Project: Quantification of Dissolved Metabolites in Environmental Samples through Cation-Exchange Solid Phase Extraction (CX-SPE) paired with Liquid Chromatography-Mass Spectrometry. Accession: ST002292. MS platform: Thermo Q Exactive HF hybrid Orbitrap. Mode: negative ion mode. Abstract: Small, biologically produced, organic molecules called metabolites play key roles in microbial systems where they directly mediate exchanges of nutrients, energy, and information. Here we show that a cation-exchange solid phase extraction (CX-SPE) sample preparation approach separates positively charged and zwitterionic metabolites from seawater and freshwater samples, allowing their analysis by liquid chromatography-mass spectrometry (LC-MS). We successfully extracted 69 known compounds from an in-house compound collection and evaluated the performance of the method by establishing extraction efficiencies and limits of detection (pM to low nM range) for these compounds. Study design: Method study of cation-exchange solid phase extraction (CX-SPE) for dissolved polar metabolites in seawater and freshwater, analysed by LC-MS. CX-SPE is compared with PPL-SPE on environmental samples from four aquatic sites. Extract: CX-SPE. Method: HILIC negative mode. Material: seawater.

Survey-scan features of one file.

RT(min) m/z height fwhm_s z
2.25 97.065 1.2e5 6 -
2.25 153.031 1.1e5 7 -
2.25 215.093 1.1e5 7 -
2.25 83.049 1.1e5 4 -
2.25 220.062 1.0e5 7 -
2.25 147.056 1.0e5 5 -
2.25 164.071 9.8e4 7 -
2.25 258.172 9.7e4 3 -
2.25 179.071 9.1e4 3 -
2.25 126.055 8.8e4 5 -
2.25 189.113 7.9e4 5 -
2.25 208.062 7.5e4 5 -
2.25 96.044 6.7e4 5 -
2.25 194.082 6.4e4 7 -
2.25 195.067 6.0e4 17 -
2.25 231.088 5.9e4 7 -
2.25 153.055 5.7e4 7 -
2.25 171.030 5.6e4 10 -
2.25 165.030 5.5e4 6 -
2.25 139.039 5.4e4 6 -
2.25 182.046 5.4e4 12 -
2.25 173.035 5.4e4 6 -
2.25 110.060 5.2e4 7 -
2.25 109.065 5.0e4 6 -
2.25 190.051 5.0e4 4 -
2.25 181.062 4.9e4 5 -
2.25 180.066 4.7e4 11 -
2.25 182.082 4.7e4 10 -
2.25 193.062 4.5e4 20 -
2.25 109.029 4.1e4 15 -
2.25 103.039 4.0e4 15 -
2.25 97.029 3.8e4 15 -
2.25 223.109 3.7e4 6 -
2.26 172.040 2.8e5 5 -
2.26 312.172 2.4e5 6 -
2.26 170.082 1.6e5 6 -
2.26 203.093 1.5e5 6 -
2.26 145.040 1.4e5 6 -
2.26 179.046 1.1e5 4 -
2.26 189.030 9.4e4 5 -
